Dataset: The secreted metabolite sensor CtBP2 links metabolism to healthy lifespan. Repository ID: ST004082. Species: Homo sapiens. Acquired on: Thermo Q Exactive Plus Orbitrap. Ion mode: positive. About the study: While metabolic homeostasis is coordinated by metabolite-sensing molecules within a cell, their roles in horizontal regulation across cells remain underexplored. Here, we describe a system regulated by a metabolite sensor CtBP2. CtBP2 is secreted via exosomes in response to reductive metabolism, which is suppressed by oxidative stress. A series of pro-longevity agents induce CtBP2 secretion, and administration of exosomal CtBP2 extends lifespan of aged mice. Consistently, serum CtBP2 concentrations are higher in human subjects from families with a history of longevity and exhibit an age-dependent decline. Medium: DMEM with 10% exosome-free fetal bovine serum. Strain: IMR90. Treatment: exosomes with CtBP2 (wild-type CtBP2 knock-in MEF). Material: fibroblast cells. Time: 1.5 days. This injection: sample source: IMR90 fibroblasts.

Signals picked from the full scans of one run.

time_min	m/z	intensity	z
6.12	187.107	1.2e4	-
6.12	199.623	1.2e4	2
6.13	382.181	4.8e4	1
6.13	174.118	2.1e4	2
6.13	347.228	1.8e4	1
6.13	188.121	1.3e4	-
6.13	100.112	1.3e4	-
6.14	137.029	2.8e4	1
6.15	116.107	1.1e5	1
6.15	261.155	1.7e4	-
6.15	644.010	1.6e4	-
6.16	184.618	1.5e4	-
6.17	118.122	6.4e4	-
6.17	180.136	2.0e4	-
6.18	191.594	1.4e5	2
6.18	132.077	8.5e4	-
6.18	215.128	1.9e4	1
6.18	101.060	1.8e4	-
6.18	132.065	1.6e4	-
6.18	141.091	1.2e4	-
6.20	127.050	3.5e4	-
6.20	174.087	1.5e4	-
6.20	739.107	4.9e4	1
6.20	101.060	4.4e4	-
6.20	119.089	3.4e4	-
6.20	100.076	2.9e4	-
6.20	144.048	1.4e4	-
6.20	408.185	1.2e4	2
6.21	194.139	2.9e4	2
6.23	180.100	1.7e4	-
6.24	147.121	7.9e4	1
6.24	187.144	2.9e4	2
6.24	229.129	2.6e4	-
6.26	148.097	5.5e4	1
6.26	401.287	2.6e4	1
6.26	141.066	1.7e4	-
6.26	201.147	1.6e4	-
6.26	141.091	1.3e4	-
6.27	221.170	6.1e4	2
6.27	188.115	2.3e4	-
6.28	396.197	3.0e4	1
6.29	150.969	1.1e5	1
6.29	132.958	1.5e4	-
6.29	113.060	1.2e4	-
6.30	168.979	3.6e4	-
6.30	181.987	3.0e4	-
6.30	164.984	2.8e4	-
6.30	137.029	2.7e4	-
6.30	194.103	1.3e4	2
6.31	195.123	2.1e4	2
6.31	115.075	1.4e4	-
6.32	181.107	3.8e4	2
6.32	667.086	2.0e4	-
6.32	361.207	1.7e4	-
6.33	177.069	2.3e4	-
6.33	196.095	3.0e4	-
6.33	633.588	1.8e4	2
6.33	141.091	1.2e4	-
6.34	485.358	2.2e4	1
6.34	633.838	1.9e4	1
6.34	202.118	1.2e4	-
6.34	211.610	1.2e4	2
6.34	185.589	1.1e4	2
6.35	150.112	6.9e4	1
6.36	206.600	3.4e4	2
6.36	444.732	1.4e4	2
6.36	208.610	1.1e4	2
6.37	104.071	5.2e4	-
6.37	203.102	3.2e4	2
6.38	743.102	6.5e4	1
6.38	144.063	5.8e4	-
6.38	144.102	5.4e4	-
6.38	265.137	4.1e4	-
6.38	216.632	2.6e4	2
6.38	195.111	2.4e4	-
6.38	123.078	1.8e4	-
6.38	160.037	1.5e4	-
6.38	239.160	1.3e4	-
6.38	294.860	1.3e4	3
6.38	166.986	1.2e4	-
6.39	146.092	1.3e5	1
6.39	139.050	4.0e4	-
6.39	173.092	6.5e4	1
6.39	188.115	4.8e4	2
6.39	137.029	3.3e4	-
6.39	134.081	3.0e4	-
6.39	119.019	2.1e4	-
6.39	375.223	1.7e4	-
6.39	141.066	1.6e4	-
6.39	340.464	1.2e4	3
6.40	212.618	9.7e4	2
6.40	527.568	1.2e4	3
6.41	171.016	1.0e5	-
6.41	134.064	7.3e4	-
6.41	243.157	3.1e4	-
6.41	424.228	2.3e4	-
6.41	276.155	1.5e4	-
6.41	213.607	1.2e4	-
6.42	161.136	6.3e4	-
6.42	273.119	2.5e4	-
